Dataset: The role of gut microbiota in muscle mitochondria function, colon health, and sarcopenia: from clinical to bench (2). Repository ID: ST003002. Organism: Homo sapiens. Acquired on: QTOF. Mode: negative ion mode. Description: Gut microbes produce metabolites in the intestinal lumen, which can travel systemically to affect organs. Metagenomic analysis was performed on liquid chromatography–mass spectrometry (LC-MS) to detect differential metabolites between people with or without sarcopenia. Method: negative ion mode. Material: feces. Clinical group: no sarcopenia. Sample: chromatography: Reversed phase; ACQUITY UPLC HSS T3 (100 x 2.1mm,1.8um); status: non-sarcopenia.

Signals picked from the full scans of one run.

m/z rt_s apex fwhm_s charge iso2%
475.964 257 5.4e2 2 - -
477.961 257 5.3e2 3 - -
263.899 257 4.7e2 2 - -
439.987 257 4.7e2 2 - -
261.903 257 3.4e2 3 - -
408.067 257 2.9e2 2 - -
406.069 257 8.3e2 3 - -
345.227 257 6.5e2 3 - -
149.009 257 4.9e2 2 - -
345.135 257 4.1e2 2 - -
273.134 257 3.5e2 2 - -
481.089 257 3.4e2 3 - -
385.168 258 1.7e3 6 1 -
303.124 258 8.0e2 3 - -
481.126 258 7.0e2 4 - -
375.104 258 5.0e2 4 - -
319.129 258 4.3e2 5 - -
166.866 258 3.8e2 11 - -
381.250 258 3.4e2 3 - -
257.132 258 3.3e2 4 - -
516.139 258 1.4e3 3 1 47
283.097 258 9.5e2 4 - -
329.102 258 7.4e2 4 - -
461.979 258 5.8e2 2 - -
469.137 258 4.1e2 4 - -
244.033 258 3.8e2 8 - -
393.058 259 3.6e2 3 - -
363.180 260 1.3e3 3 - -
720.359 260 6.9e2 4 1 -
120.075 260 6.5e2 3 - -
332.011 260 4.6e2 3 - -
367.988 260 4.5e2 2 - -
247.074 260 4.0e2 3 - -
503.231 260 4.0e2 2 - -
164.066 260 1.1e3 3 - -
263.095 260 6.0e2 3 - -
504.094 261 1.2e3 3 - -
477.075 261 5.3e2 2 - -
915.370 261 4.6e2 4 - -
168.887 261 3.6e2 2 - -
405.167 262 5.6e2 2 - -
457.183 262 4.0e2 4 - -
119.037 262 3.4e2 3 - -
466.291 262 9.6e2 13 - -
466.234 262 8.7e2 4 - -
467.122 262 7.8e2 4 - -
201.889 262 3.5e2 3 - -
259.145 263 1.6e3 3 - -
303.135 263 1.3e3 4 - -
256.822 263 3.1e2 3 - -
371.137 263 6.5e2 2 - -
158.847 263 3.9e2 36 - -
983.990 263 3.0e2 15 - -
416.218 264 4.9e2 3 - -
150.002 264 1.8e3 3 - -
241.073 264 1.7e3 4 - -
447.204 264 1.3e3 3 - -
231.052 264 1.1e3 8 2 -
248.979 264 8.3e2 3 - -
443.825 264 4.5e2 3 - -
406.207 264 4.2e2 6 - -
446.191 264 2.4e2 4 - -
439.830 265 1.2e3 3 - -
441.828 265 1.1e3 3 - -
343.212 265 1.1e3 12 - -
311.962 265 8.7e2 3 - -
349.936 265 7.6e2 3 - -
232.984 265 6.2e2 3 - -
273.170 265 4.7e2 12 - -
317.102 265 1.9e3 3 1 -
125.097 265 1.9e3 3 - -
315.087 265 1.6e3 3 - -
347.938 265 9.5e2 3 - -
380.098 265 7.8e2 3 - -
323.975 265 7.5e2 3 - -
313.958 265 6.5e2 3 - -
209.080 265 6.0e2 3 - -
267.030 265 5.5e2 5 - -
378.082 265 4.8e2 4 - -
431.210 265 3.6e2 4 - -
439.951 265 3.4e2 2 - -
169.086 265 2.7e2 2 - -
271.097 266 1.7e3 4 - -
269.082 266 9.2e2 4 - -
521.206 266 6.8e2 8 - -
283.118 266 3.1e2 2 - -
453.144 266 1.3e3 3 1 36
379.094 266 8.2e2 2 - -
376.066 266 7.9e2 4 - -
579.094 266 4.6e2 2 - -
233.139 266 3.7e2 20 - -
265.108 266 2.9e2 2 - -
263.092 267 3.3e2 2 - -
259.816 267 1.4e3 37 - -
536.321 267 6.6e2 3 - -
482.285 267 6.0e2 6 - -
359.207 267 3.8e2 9 - -
385.126 268 1.2e3 3 - -
122.894 268 3.5e2 8 - -
165.913 268 2.7e2 4 - -
